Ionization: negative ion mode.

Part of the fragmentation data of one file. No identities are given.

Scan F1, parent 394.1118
Dominant (>60%): m/z 113.033, 157.022
Minor (5-25%): m/z 41.995, 192.051, 236.076
Trace (<5%): m/z 42.000, 59.008, 70.025, 96.004, 114.013, 174.042, 290.012

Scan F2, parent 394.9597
Dominant (>60%): m/z 78.955
Major (25-60%): m/z 59.011, 226.938
Minor (5-25%): m/z 96.966, 119.009, 148.959, 154.972, 158.919, 166.967, 197.090, 208.927, 213.000, 248.970, 250.942, 288.894
Trace (<5%): m/z 116.923, 138.977, 156.929, 210.996, 215.098, 250.927, 251.033, 258.073, 278.944, 314.901

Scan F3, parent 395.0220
Dominant (>60%): m/z 59.011
Major (25-60%): m/z 125.031
Minor (5-25%): m/z 41.996, 80.963, 129.027, 136.987, 143.043, 154.946, 165.053, 168.035, 186.046, 268.978
Trace (<5%): m/z 147.044, 205.154

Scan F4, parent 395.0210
Dominant (>60%): m/z 59.011
Minor (5-25%): m/z 41.996, 61.986, 125.034, 167.058, 205.154
Trace (<5%): m/z 80.963, 129.030, 143.046, 154.948, 165.053, 186.046, 211.043, 268.967, 299.259, 330.984

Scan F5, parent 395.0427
Dominant (>60%): m/z 132.027
Major (25-60%): m/z 59.010
Minor (5-25%): m/z 115.002, 133.032, 158.010, 175.036, 197.092, 212.902
Trace (<5%): m/z 71.010, 88.034, 114.016, 126.048, 133.014, 154.009, 158.891, 218.994

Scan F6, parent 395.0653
Dominant (>60%): m/z 59.010
Minor (5-25%): m/z 89.029, 103.003, 113.018, 115.012, 126.050, 132.035, 136.995, 157.027, 175.036, 175.049, 179.993, 197.090, 219.048, 247.061, 261.039, 307.081, 333.057, 351.076

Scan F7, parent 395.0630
Dominant (>60%): m/z 160.036, 204.028
Minor (5-25%): m/z 59.009, 190.034
Trace (<5%): m/z 147.029, 330.974

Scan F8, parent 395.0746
Dominant (>60%): m/z 160.038, 204.028
Major (25-60%): m/z 59.011
Minor (5-25%): m/z 190.034

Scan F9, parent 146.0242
Dominant (>60%): m/z 41.996
Major (25-60%): m/z 146.023
Minor (5-25%): m/z 61.983, 118.031

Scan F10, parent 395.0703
Dominant (>60%): m/z 59.011
Major (25-60%): m/z 153.039
Minor (5-25%): m/z 110.031, 126.057, 197.027, 241.071, 357.116
Trace (<5%): m/z 61.984, 197.082, 215.100

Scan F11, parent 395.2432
Dominant (>60%): m/z 205.157, 395.249
Major (25-60%): m/z 59.013
Minor (5-25%): m/z 61.986, 72.989, 101.020, 153.013, 165.054, 189.073, 213.184, 227.202, 284.991, 299.190, 299.258
Trace (<5%): m/z 44.994, 57.032, 60.991, 75.003, 126.048, 133.061, 183.001, 197.091, 215.184, 227.157, 228.996, 257.230, 277.179, 311.165

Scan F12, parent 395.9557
Dominant (>60%): m/z 78.957
Major (25-60%): m/z 42.000, 59.010, 60.014, 116.927, 117.924, 153.990, 165.995, 257.926, 317.895, 359.940, 377.888

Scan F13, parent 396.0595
Dominant (>60%): m/z 160.036, 204.028
Major (25-60%): m/z 59.010
Minor (5-25%): m/z 89.019, 101.024, 119.029, 161.039, 205.033, 205.043
Trace (<5%): m/z 116.055, 226.016

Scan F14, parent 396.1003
Dominant (>60%): m/z 59.011, 265.139
Major (25-60%): m/z 130.050, 153.030, 243.053, 243.077

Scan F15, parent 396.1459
Dominant (>60%): m/z 59.010, 61.984, 311.165
Major (25-60%): m/z 45.992, 377.894
Minor (5-25%): m/z 60.011, 96.956, 112.035, 117.924, 300.205, 300.261

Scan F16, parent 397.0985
Dominant (>60%): m/z 315.095
Major (25-60%): m/z 59.012, 141.012, 172.950, 176.926, 194.933, 232.965, 246.977

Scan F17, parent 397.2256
Dominant (>60%): m/z 397.227
Minor (5-25%): m/z 59.010, 96.956
Trace (<5%): m/z 61.985, 79.954, 95.950, 122.967, 122.976, 126.901, 339.196, 353.203, 353.219

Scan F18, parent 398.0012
Dominant (>60%): m/z 61.985, 182.048
Major (25-60%): m/z 110.973, 138.056, 165.038
Minor (5-25%): m/z 59.012, 111.973, 154.919, 154.930

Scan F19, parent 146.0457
Dominant (>60%): m/z 102.053
Minor (5-25%): m/z 41.996

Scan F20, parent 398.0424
Dominant (>60%): m/z 354.080
Major (25-60%): m/z 61.985, 227.981
Minor (5-25%): m/z 59.013, 184.000, 194.045, 254.055, 296.047, 296.066, 297.061, 311.076, 354.045, 354.204, 398.039
Trace (<5%): m/z 45.991, 60.013, 96.964, 142.962, 195.055, 197.033, 216.017, 268.070, 270.047, 271.961, 310.050, 310.065, 318.887, 361.868, 361.948

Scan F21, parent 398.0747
Dominant (>60%): m/z 311.079, 354.085
Major (25-60%): m/z 240.079, 283.081
Minor (5-25%): m/z 224.081, 254.050, 268.063

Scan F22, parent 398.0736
Dominant (>60%): m/z 354.091
Major (25-60%): m/z 240.079, 283.077, 311.072
Minor (5-25%): m/z 59.012, 130.049, 160.029, 185.033, 195.043, 252.058, 254.051, 267.081, 268.065, 283.091, 296.057, 297.050

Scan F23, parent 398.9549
Dominant (>60%): m/z 78.956, 228.954
Major (25-60%): m/z 96.966, 290.913
Minor (5-25%): m/z 59.012, 156.932, 158.925, 168.989, 210.947, 218.890, 362.930
Trace (<5%): m/z 236.909, 254.963, 272.896, 282.968

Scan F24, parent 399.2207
Dominant (>60%): m/z 59.012, 399.218
Minor (5-25%): m/z 61.986, 79.954, 96.956, 126.905, 261.061, 291.195, 303.193, 303.240, 316.951, 318.882
Trace (<5%): m/z 68.989, 73.024, 232.916, 307.252, 328.176, 339.315

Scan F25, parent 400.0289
Dominant (>60%): m/z 59.011, 78.953
Major (25-60%): m/z 294.075, 319.880

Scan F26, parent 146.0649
Dominant (>60%): m/z 61.985
Major (25-60%): m/z 41.995
Minor (5-25%): m/z 45.991, 74.019

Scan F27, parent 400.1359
Dominant (>60%): m/z 179.045
Minor (5-25%): m/z 78.033, 135.054, 139.024, 181.031, 236.083

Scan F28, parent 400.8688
Dominant (>60%): m/z 59.012
Minor (5-25%): m/z 141.014, 294.901
Trace (<5%): m/z 176.964, 188.935, 313.091

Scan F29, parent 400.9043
Dominant (>60%): m/z 78.954
Major (25-60%): m/z 59.012, 180.909
Minor (5-25%): m/z 87.010, 136.965, 148.959, 156.939, 158.921, 166.969, 174.941, 189.031, 196.999, 208.927, 214.939, 218.921, 226.936, 238.872, 242.874, 290.896, 313.094, 382.930

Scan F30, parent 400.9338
Dominant (>60%): m/z 78.954
Major (25-60%): m/z 59.012, 180.909
Minor (5-25%): m/z 87.010, 136.965, 148.959, 156.939, 158.921, 166.969, 174.941, 189.031, 196.999, 208.927, 214.939, 218.921, 226.936, 238.872, 242.874, 290.896, 313.094, 382.930

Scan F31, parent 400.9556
Dominant (>60%): m/z 59.011
Major (25-60%): m/z 158.921, 176.934
Minor (5-25%): m/z 42.997, 78.955, 96.967, 177.983, 223.015, 238.900, 302.974, 313.094, 320.872, 320.890, 320.988, 364.879, 364.890, 364.930, 382.930
Trace (<5%): m/z 60.990, 80.959, 96.959, 123.980, 171.985, 184.000, 223.036, 257.954, 276.881, 292.883, 302.959, 312.109, 322.876, 357.080, 364.914, 364.994, 382.801, 383.020

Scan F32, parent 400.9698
Dominant (>60%): m/z 59.011, 78.956, 96.967
Minor (5-25%): m/z 60.990, 71.008, 158.921, 168.987, 174.943, 212.937, 212.955, 212.963, 228.950, 229.955, 230.944, 266.970, 292.909, 313.081, 313.114

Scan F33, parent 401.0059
Dominant (>60%): m/z 78.955
Major (25-60%): m/z 59.010
Minor (5-25%): m/z 111.016, 156.936, 270.969, 313.094, 321.984, 364.986, 383.001
Trace (<5%): m/z 96.964, 174.945, 346.982, 382.908

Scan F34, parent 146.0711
Dominant (>60%): m/z 61.985
Major (25-60%): m/z 41.995
Minor (5-25%): m/z 45.991, 74.019

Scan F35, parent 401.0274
Dominant (>60%): m/z 59.010, 78.954
Minor (5-25%): m/z 111.017, 156.932, 313.091, 364.988, 382.992
Trace (<5%): m/z 96.966, 252.957, 270.957, 321.978

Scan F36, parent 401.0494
Dominant (>60%): m/z 61.986
Major (25-60%): m/z 88.037
Minor (5-25%): m/z 59.010, 115.081, 156.045, 159.074, 201.087, 227.082, 313.087, 313.112

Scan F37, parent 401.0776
Dominant (>60%): m/z 59.011, 313.094
Minor (5-25%): m/z 144.041, 188.032, 190.032, 357.093

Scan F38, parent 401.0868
Dominant (>60%): m/z 121.025, 313.071
Major (25-60%): m/z 269.086
Minor (5-25%): m/z 59.011, 61.988, 77.035, 181.062, 203.145, 225.006, 225.050, 339.201, 357.066
Trace (<5%): m/z 157.117, 209.050, 313.116

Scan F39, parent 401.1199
Dominant (>60%): m/z 59.012
Minor (5-25%): m/z 41.995, 61.987, 85.025, 96.960, 126.024, 153.034, 179.017, 180.030, 181.030, 283.265, 313.086, 339.201, 339.326
Trace (<5%): m/z 73.026, 78.916, 87.040, 89.020, 94.970, 116.920, 137.015, 148.034, 173.044, 180.038, 183.015, 253.063, 254.988, 280.902, 305.244, 311.163, 312.074, 313.059, 382.899

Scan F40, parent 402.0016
Dominant (>60%): m/z 59.010, 61.987, 222.132
Major (25-60%): m/z 77.002, 148.990, 193.047, 214.034, 314.090, 317.971, 358.048
